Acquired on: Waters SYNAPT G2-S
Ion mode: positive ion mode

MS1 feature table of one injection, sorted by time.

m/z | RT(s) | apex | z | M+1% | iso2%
182.0811 | 901 | 4.4e2 | - | - | -
550.3414 | 901 | 4.3e2 | - | - | -
371.0988 | 901 | 4.0e2 | - | - | -
273.1658 | 901 | 3.8e2 | - | - | -
136.0620 | 901 | 3.1e2 | - | - | -
198.1850 | 901 | 3.1e2 | - | - | -
256.2638 | 901 | 2.8e2 | - | - | -
143.0138 | 904 | 1.4e3 | - | - | -
307.0468 | 904 | 1.4e3 | - | - | -
356.9881 | 904 | 7.9e2 | - | - | -
105.0337 | 904 | 5.4e2 | - | - | -
283.0132 | 904 | 5.1e2 | - | - | -
365.0485 | 904 | 4.9e2 | - | - | -
178.0030 | 904 | 4.3e2 | - | - | -
170.1288 | 904 | 4.2e2 | - | - | -
414.2682 | 904 | 3.8e2 | - | - | -
197.1283 | 904 | 3.8e2 | - | - | -
265.0748 | 904 | 3.6e2 | - | - | -
212.9874 | 904 | 3.4e2 | - | - | -
199.1331 | 904 | 3.4e2 | - | - | -
305.1848 | 904 | 3.1e2 | - | - | -
158.0965 | 904 | 3.1e2 | - | - | -
250.1890 | 904 | 2.6e2 | - | - | -
189.1345 | 909 | 1.8e3 | - | - | -
279.0107 | 909 | 1.3e3 | - | - | -
240.0001 | 909 | 5.6e2 | - | - | -
332.9518 | 909 | 4.7e2 | - | - | -
284.0465 | 909 | 3.6e2 | - | - | -
103.9560 | 913 | 1.4e3 | - | - | -
403.0678 | 913 | 6.3e2 | - | - | -
238.1807 | 913 | 4.5e2 | - | - | -
165.0882 | 913 | 3.7e2 | - | - | -
173.1303 | 913 | 3.5e2 | - | - | -
227.2014 | 913 | 3.3e2 | - | - | -
246.0282 | 913 | 3.3e2 | - | - | -
458.4729 | 918 | 1.1e3 | - | - | -
105.9543 | 918 | 6.9e2 | - | - | -
664.4471 | 918 | 6.5e2 | - | - | -
815.6269 | 918 | 5.0e2 | - | - | -
285.3352 | 918 | 4.7e2 | - | - | -
799.2409 | 921 | 1.6e3 | - | - | -
126.0915 | 921 | 3.7e2 | - | - | -
343.0142 | 925 | 1.3e3 | - | - | -
210.1578 | 925 | 1.1e3 | - | - | -
195.1120 | 925 | 5.8e2 | - | - | -
813.6113 | 925 | 5.5e2 | - | - | -
180.1030 | 925 | 4.3e2 | - | - | -
212.1646 | 925 | 4.3e2 | - | - | -
125.0604 | 925 | 4.0e2 | - | - | -
220.1716 | 925 | 3.1e2 | - | - | -
192.8879 | 929 | 1.4e3 | - | - | -
799.6132 | 929 | 5.7e2 | - | - | -
490.0534 | 929 | 5.2e2 | - | - | -
563.0708 | 929 | 3.1e2 | - | - | -
120.9825 | 933 | 8.7e2 | - | - | -
328.9611 | 933 | 7.9e2 | - | - | -
761.6048 | 933 | 6.8e2 | - | - | -
418.9949 | 933 | 6.3e2 | - | - | -
254.9747 | 933 | 4.4e2 | - | - | -
184.1701 | 933 | 3.6e2 | - | - | -
827.6473 | 938 | 1.6e3 | 1 | 53 | -
813.6331 | 938 | 1.3e3 | 1 | 72 | -
227.1828 | 938 | 1.2e3 | - | - | -
775.6185 | 938 | 1.0e3 | 1 | 48 | -
361.3636 | 938 | 1.0e3 | - | - | -
792.7013 | 938 | 9.3e2 | - | - | -
144.9825 | 938 | 7.9e2 | - | - | -
754.6886 | 938 | 7.1e2 | - | - | -
771.6425 | 938 | 6.5e2 | - | - | -
839.6379 | 938 | 6.1e2 | - | - | -
222.0848 | 938 | 5.6e2 | - | - | -
788.6322 | 938 | 4.8e2 | - | - | -
234.1862 | 938 | 4.3e2 | - | - | -
842.6597 | 941 | 1.7e3 | - | - | -
780.7019 | 941 | 1.6e3 | - | - | -
806.7188 | 941 | 1.5e3 | 1 | 39 | -
833.7306 | 941 | 9.7e2 | - | - | -
807.7136 | 941 | 9.6e2 | - | - | -
787.6165 | 941 | 9.3e2 | - | - | -
818.7169 | 941 | 8.5e2 | 1 | 80 | -
233.9145 | 941 | 7.9e2 | - | - | -
839.6522 | 941 | 7.8e2 | - | - | -
832.7291 | 941 | 7.5e2 | - | - | -
269.9775 | 941 | 6.7e2 | - | - | -
118.0647 | 941 | 5.7e2 | - | - | -
475.0013 | 941 | 5.5e2 | - | - | -
785.6620 | 941 | 5.4e2 | - | - | -
371.3249 | 941 | 4.5e2 | - | - | -
146.9804 | 941 | 4.4e2 | - | - | -
211.9125 | 946 | 1.2e3 | - | - | -
223.0631 | 946 | 1.0e3 | - | - | -
775.6096 | 946 | 8.4e2 | - | - | -
265.0187 | 946 | 7.6e2 | - | - | -
252.9392 | 946 | 6.8e2 | - | - | -
268.9962 | 946 | 6.2e2 | - | - | -
457.2732 | 946 | 5.8e2 | - | - | -
210.9904 | 946 | 5.3e2 | - | - | -
509.4539 | 946 | 5.2e2 | - | - | -
191.0551 | 946 | 4.9e2 | - | - | -
813.6843 | 949 | 1.8e3 | 1 | 39 | -
827.7046 | 949 | 1.7e3 | 1 | 61 | -
801.6900 | 949 | 1.6e3 | 1 | 41 | -
846.7465 | 949 | 1.6e3 | 1 | 70 | -
194.8862 | 949 | 1.5e3 | - | - | -
523.4663 | 949 | 1.5e3 | 1 | 31 | -
787.6702 | 949 | 9.9e2 | - | - | -
769.7131 | 949 | 9.8e2 | - | - | -
489.0524 | 949 | 9.4e2 | - | - | -
825.6891 | 949 | 9.1e2 | 1 | 78 | -
191.0007 | 949 | 7.9e2 | - | - | -
839.7082 | 949 | 7.8e2 | - | - | -
816.6609 | 949 | 7.7e2 | - | - | -
601.5158 | 949 | 6.9e2 | - | - | -
223.0271 | 949 | 6.9e2 | - | - | -
235.9122 | 949 | 6.7e2 | - | - | -
842.7200 | 949 | 6.5e2 | - | - | -
401.9841 | 949 | 6.2e2 | - | - | -
570.5946 | 949 | 6.0e2 | - | - | -
151.8618 | 949 | 5.6e2 | - | - | -
351.0984 | 949 | 5.4e2 | - | - | -
651.1409 | 949 | 4.8e2 | - | - | -
225.0056 | 949 | 4.8e2 | - | - | -
236.1631 | 949 | 4.3e2 | - | - | -
755.6884 | 949 | 4.2e2 | - | - | -
400.9833 | 953 | 1.3e3 | - | - | -
430.0863 | 953 | 1.2e3 | - | - | -
267.9985 | 953 | 1.1e3 | - | - | -
523.4714 | 953 | 1.1e3 | 1 | 41 | -
797.7278 | 953 | 1.1e3 | - | - | -
209.9144 | 953 | 1.0e3 | - | - | -
537.4851 | 953 | 1.0e3 | - | - | -
575.4978 | 953 | 7.8e2 | - | - | -
413.2639 | 953 | 7.6e2 | - | - | -
286.9883 | 953 | 6.5e2 | - | - | -
445.1149 | 953 | 6.4e2 | - | - | -
308.0247 | 953 | 5.5e2 | - | - | -
301.0038 | 953 | 5.1e2 | - | - | -
846.7553 | 958 | 1.2e3 | - | - | -
430.0907 | 958 | 1.1e3 | - | - | -
549.4854 | 958 | 9.0e2 | - | - | -
843.7357 | 958 | 8.4e2 | - | - | -
250.9408 | 958 | 7.8e2 | - | - | -
839.7631 | 958 | 5.5e2 | - | - | -
373.0629 | 958 | 4.2e2 | - | - | -
829.7187 | 961 | 1.7e3 | 1 | 78 | -
809.7380 | 961 | 1.4e3 | - | - | -
577.5153 | 961 | 1.2e3 | 1 | 57 | -
841.7179 | 961 | 9.4e2 | - | - | -
192.9802 | 961 | 8.0e2 | - | - | -
579.5358 | 961 | 6.4e2 | - | - | -
838.2406 | 961 | 5.0e2 | - | - | -
122.9809 | 961 | 3.5e2 | - | - | -
429.2380 | 966 | 1.1e3 | - | - | -
786.5972 | 966 | 1.1e3 | - | - | -
358.0116 | 966 | 1.1e3 | - | - | -
328.9660 | 966 | 1.0e3 | - | - | -
668.6107 | 966 | 9.5e2 | - | - | -
752.2281 | 966 | 9.5e2 | - | - | -
768.7113 | 966 | 4.8e2 | - | - | -
760.5811 | 966 | 4.5e2 | - | - | -
153.8604 | 966 | 4.4e2 | - | - | -
281.0140 | 966 | 4.0e2 | - | - | -
324.9857 | 970 | 1.4e3 | - | - | -
327.9652 | 970 | 1.3e3 | - | - | -
565.5183 | 970 | 9.1e2 | - | - | -
603.5353 | 970 | 6.6e2 | - | - | -
267.9670 | 970 | 5.1e2 | - | - | -
723.5116 | 970 | 4.8e2 | - | - | -
127.0731 | 970 | 4.7e2 | - | - | -
759.6600 | 970 | 4.5e2 | - | - | -
402.9815 | 970 | 4.3e2 | - | - | -
764.2134 | 974 | 1.2e3 | - | - | -
579.5271 | 974 | 6.6e2 | - | - | -
751.2119 | 974 | 6.6e2 | - | - | -
309.1872 | 974 | 6.2e2 | - | - | -
371.0998 | 978 | 1.1e3 | - | - | -
556.4400 | 978 | 7.7e2 | - | - | -
282.9934 | 978 | 7.6e2 | - | - | -
441.2954 | 978 | 5.6e2 | - | - | -
584.4669 | 978 | 4.4e2 | - | - | -
175.1334 | 978 | 4.3e2 | - | - | -
811.7396 | 978 | 4.1e2 | - | - | -
799.6583 | 978 | 4.1e2 | - | - | -
393.2949 | 978 | 4.0e2 | - | - | -
209.0287 | 978 | 3.8e2 | - | - | -
149.0237 | 982 | 1.8e3 | - | - | -
209.0114 | 982 | 1.3e3 | - | - | -
710.2001 | 982 | 1.0e3 | - | - | -
417.0384 | 982 | 7.6e2 | - | - | -
195.1128 | 982 | 7.0e2 | - | - | -
252.1949 | 982 | 6.7e2 | - | - | -
237.1600 | 982 | 6.5e2 | - | - | -
178.1228 | 982 | 6.0e2 | - | - | -
457.2724 | 982 | 5.7e2 | - | - | -
209.1647 | 986 | 1.8e3 | - | - | -
522.5939 | 986 | 1.0e3 | - | - | -
359.0077 | 986 | 9.0e2 | - | - | -
789.6187 | 986 | 8.4e2 | - | - | -
328.9627 | 986 | 6.9e2 | - | - | -
401.2363 | 986 | 4.8e2 | - | - | -
837.2388 | 990 | 1.6e3 | - | - | -
242.2848 | 990 | 6.6e2 | - | - | -
237.1571 | 990 | 6.5e2 | - | - | -
236.2015 | 990 | 4.3e2 | - | - | -
590.4232 | 990 | 3.6e2 | - | - | -
380.2932 | 995 | 8.8e2 | - | - | -
179.1182 | 995 | 6.7e2 | - | - | -
149.0453 | 995 | 6.1e2 | - | - | -
267.9955 | 995 | 5.9e2 | - | - | -
702.2134 | 995 | 5.6e2 | - | - | -
817.6754 | 995 | 5.0e2 | - | - | -
520.1393 | 995 | 4.5e2 | - | - | -
787.5959 | 995 | 4.2e2 | - | - | -
174.0897 | 995 | 3.7e2 | - | - | -
503.1052 | 998 | 1.9e3 | 1 | 50 | -
693.1730 | 998 | 6.5e2 | 1 | 65 | -
523.5983 | 998 | 5.4e2 | - | - | -
290.0138 | 998 | 5.2e2 | - | - | -
250.1905 | 998 | 4.8e2 | - | - | -
781.7045 | 998 | 4.1e2 | - | - | -
102.0919 | 1003 | 1.3e3 | - | - | -
291.9935 | 1003 | 9.0e2 | - | - | -
175.1326 | 1003 | 8.1e2 | - | - | -
209.2033 | 1003 | 8.0e2 | - | - | -
220.1695 | 1003 | 7.6e2 | - | - | -
792.6658 | 1003 | 7.3e2 | 1 | 47 | -
540.4434 | 1003 | 5.5e2 | - | - | -
135.0800 | 1003 | 4.5e2 | - | - | -
264.1957 | 1003 | 3.9e2 | - | - | -
119.0859 | 1003 | 3.6e2 | - | - | -
251.1732 | 1003 | 3.6e2 | - | - | -
195.1570 | 1007 | 1.2e3 | - | - | -
803.2360 | 1007 | 8.0e2 | - | - | -
292.1902 | 1007 | 7.9e2 | - | - | -
552.6328 | 1007 | 7.6e2 | - | - | -
181.1334 | 1007 | 7.4e2 | - | - | -
298.0462 | 1007 | 7.1e2 | - | - | -
228.1018 | 1007 | 6.7e2 | - | - | -
499.1491 | 1007 | 4.8e2 | - | - | -
198.1850 | 1007 | 4.2e2 | - | - | -
297.2162 | 1010 | 1.2e3 | - | - | -
327.0766 | 1010 | 1.0e3 | - | - | -
431.0852 | 1010 | 9.9e2 | - | - | -
358.0126 | 1010 | 8.8e2 | - | - | -
849.7741 | 1010 | 6.2e2 | - | - | -
600.4623 | 1010 | 5.1e2 | - | - | -
416.9758 | 1010 | 5.1e2 | - | - | -
457.2668 | 1010 | 4.8e2 | - | - | -
325.9857 | 1010 | 4.6e2 | - | - | -
221.0839 | 1015 | 1.8e3 | - | - | -
522.5975 | 1015 | 1.4e3 | - | - | -
358.0669 | 1015 | 9.2e2 | - | - | -
238.1797 | 1015 | 8.5e2 | - | - | -
505.1039 | 1015 | 8.0e2 | - | - | -
224.1640 | 1015 | 7.0e2 | - | - | -
373.0612 | 1015 | 5.6e2 | - | - | -
235.1794 | 1015 | 5.4e2 | - | - | -
207.1488 | 1015 | 5.0e2 | - | - | -
208.1327 | 1015 | 4.9e2 | - | - | -
184.1692 | 1015 | 4.6e2 | - | - | -
401.9830 | 1015 | 4.5e2 | - | - | -
427.3883 | 1015 | 3.9e2 | - | - | -
696.6408 | 1015 | 3.3e2 | - | - | -
776.2267 | 1015 | 3.1e2 | - | - | -
170.1176 | 1018 | 9.0e2 | - | - | -
324.9829 | 1018 | 8.3e2 | - | - | -
345.9874 | 1018 | 6.8e2 | - | - | -
296.2943 | 1018 | 6.4e2 | - | - | -
796.7186 | 1018 | 5.2e2 | - | - | -
210.1705 | 1018 | 4.9e2 | - | - | -
496.4174 | 1018 | 4.6e2 | - | - | -
839.6476 | 1018 | 4.3e2 | - | - | -
358.0722 | 1018 | 4.1e2 | - | - | -
835.5932 | 1018 | 3.0e2 | - | - | -
750.5142 | 1023 | 1.3e3 | 1 | 47 | -
307.2011 | 1023 | 6.9e2 | - | - | -
847.7508 | 1023 | 5.8e2 | - | - | -
173.0791 | 1023 | 5.6e2 | - | - | -
803.2550 | 1023 | 4.4e2 | - | - | -
520.1314 | 1023 | 4.2e2 | - | - | -
842.6686 | 1023 | 4.1e2 | - | - | -
815.6537 | 1023 | 3.7e2 | - | - | -
138.0916 | 1027 | 1.1e3 | - | - | -
838.2340 | 1027 | 1.1e3 | - | - | -
823.7407 | 1027 | 7.9e2 | - | - | -
290.1748 | 1027 | 6.7e2 | - | - | -
810.7584 | 1027 | 5.9e2 | - | - | -
181.1583 | 1027 | 5.8e2 | - | - | -
259.2815 | 1027 | 5.6e2 | - | - | -
227.2001 | 1027 | 5.5e2 | - | - | -
415.2490 | 1027 | 5.1e2 | - | - | -
807.7228 | 1027 | 4.6e2 | - | - | -
125.0608 | 1027 | 3.1e2 | - | - | -
226.1435 | 1032 | 1.1e3 | - | - | -
139.1229 | 1032 | 8.9e2 | - | - | -
817.6614 | 1032 | 6.2e2 | - | - | -
780.2449 | 1032 | 6.1e2 | - | - | -
325.2105 | 1032 | 6.0e2 | - | - | -
584.4714 | 1032 | 5.3e2 | - | - | -
793.6989 | 1032 | 4.4e2 | - | - | -
509.3582 | 1032 | 3.8e2 | - | - | -
192.1381 | 1035 | 1.3e3 | - | - | -
725.2302 | 1035 | 8.3e2 | - | - | -
265.0193 | 1035 | 7.3e2 | - | - | -
836.7477 | 1035 | 6.8e2 | - | - | -
164.1077 | 1035 | 6.2e2 | - | - | -
248.0583 | 1035 | 5.8e2 | - | - | -
788.6068 | 1035 | 5.7e2 | - | - | -
195.1124 | 1035 | 5.7e2 | - | - | -
644.4950 | 1035 | 5.1e2 | - | - | -
490.0547 | 1035 | 4.8e2 | - | - | -
230.1410 | 1035 | 4.4e2 | - | - | -
202.1796 | 1035 | 4.3e2 | - | - | -
283.2630 | 1035 | 4.2e2 | - | - | -
250.1788 | 1035 | 4.0e2 | - | - | -
707.1210 | 1035 | 3.8e2 | - | - | -
578.1241 | 1035 | 3.5e2 | - | - | -
297.2182 | 1039 | 9.2e2 | - | - | -
344.9912 | 1039 | 7.9e2 | - | - | -
328.9641 | 1039 | 5.5e2 | - | - | -
423.2414 | 1039 | 5.1e2 | - | - | -
223.1431 | 1039 | 4.1e2 | - | - | -
215.1262 | 1039 | 3.6e2 | - | - | -
832.6829 | 1039 | 3.6e2 | - | - | -
342.0171 | 1043 | 1.5e3 | - | - | -
519.1360 | 1043 | 1.0e3 | - | - | -
693.1770 | 1043 | 9.9e2 | - | - | -
313.3207 | 1043 | 6.6e2 | - | - | -
127.0733 | 1043 | 6.0e2 | - | - | -
388.2528 | 1043 | 5.6e2 | - | - | -
668.6160 | 1043 | 5.5e2 | - | - | -
845.6773 | 1043 | 3.9e2 | - | - | -
210.9917 | 1043 | 3.4e2 | - | - | -
750.5205 | 1047 | 1.3e3 | - | - | -
206.1174 | 1047 | 1.2e3 | - | - | -
539.1611 | 1047 | 1.1e3 | - | - | -
838.2260 | 1047 | 9.4e2 | - | - | -
294.2058 | 1047 | 8.8e2 | - | - | -
225.1960 | 1047 | 7.7e2 | - | - | -
577.1231 | 1047 | 7.6e2 | - | - | -
808.7356 | 1047 | 6.9e2 | - | - | -
224.0584 | 1047 | 6.5e2 | - | - | -
809.7401 | 1047 | 6.5e2 | - | - | -
829.6670 | 1047 | 6.2e2 | - | - | -
207.1854 | 1047 | 5.8e2 | - | - | -
270.3151 | 1047 | 4.0e2 | - | - | -
499.1545 | 1047 | 3.8e2 | - | - | -
311.2933 | 1047 | 3.7e2 | - | - | -
195.1227 | 1052 | 9.9e2 | - | - | -
149.0600 | 1052 | 8.5e2 | - | - | -
690.1933 | 1052 | 8.5e2 | - | - | -
556.4348 | 1052 | 6.7e2 | - | - | -
118.0656 | 1052 | 5.6e2 | - | - | -
570.4556 | 1052 | 4.7e2 | - | - | -
279.2063 | 1052 | 4.4e2 | - | - | -
728.5977 | 1052 | 4.4e2 | - | - | -
343.0168 | 1055 | 9.7e2 | - | - | -
723.5131 | 1055 | 7.4e2 | - | - | -
811.7531 | 1055 | 6.3e2 | - | - | -
253.1911 | 1055 | 5.7e2 | - | - | -
540.4442 | 1055 | 4.4e2 | - | - | -
194.1181 | 1055 | 4.0e2 | - | - | -
223.1796 | 1055 | 3.9e2 | - | - | -
372.1011 | 1055 | 3.5e2 | - | - | -
320.2937 | 1055 | 3.4e2 | - | - | -
309.2171 | 1060 | 1.3e3 | - | - | -
309.1891 | 1060 | 7.9e2 | - | - | -
212.1643 | 1060 | 7.0e2 | - | - | -
711.2060 | 1060 | 6.5e2 | - | - | -
468.3879 | 1060 | 6.0e2 | - | - | -
305.1862 | 1060 | 5.3e2 | - | - | -
477.3017 | 1060 | 4.8e2 | - | - | -
221.1380 | 1060 | 4.6e2 | - | - | -
526.4286 | 1060 | 4.1e2 | - | - | -
251.1749 | 1060 | 3.8e2 | - | - | -
664.4545 | 1064 | 1.7e3 | 1 | 27 | -
837.7641 | 1064 | 9.7e2 | 1 | 84 | -
372.0637 | 1064 | 7.5e2 | - | - | -
193.1448 | 1064 | 7.2e2 | - | - | -
262.1795 | 1064 | 6.4e2 | - | - | -
432.2773 | 1064 | 6.2e2 | - | - | -
254.9746 | 1064 | 4.5e2 | - | - | -
222.1847 | 1064 | 4.5e2 | - | - | -
830.6649 | 1064 | 4.0e2 | - | - | -
189.1127 | 1064 | 3.8e2 | - | - | -
369.4271 | 1064 | 3.6e2 | - | - | -
482.4011 | 1064 | 3.4e2 | - | - | -
282.2801 | 1064 | 3.1e2 | - | - | -
283.1745 | 1067 | 1.3e3 | - | - | -
817.6653 | 1067 | 7.5e2 | - | - | -
324.3249 | 1067 | 6.6e2 | - | - | -
794.7261 | 1067 | 6.5e2 | - | - | -
347.3127 | 1067 | 5.7e2 | - | - | -
388.2505 | 1067 | 4.5e2 | - | - | -
308.0243 | 1067 | 4.5e2 | - | - | -
147.0662 | 1067 | 4.2e2 | - | - | -
815.6555 | 1067 | 4.1e2 | - | - | -
832.6349 | 1067 | 4.1e2 | - | - | -
152.1072 | 1072 | 9.8e2 | - | - | -
170.1365 | 1072 | 9.5e2 | - | - | -
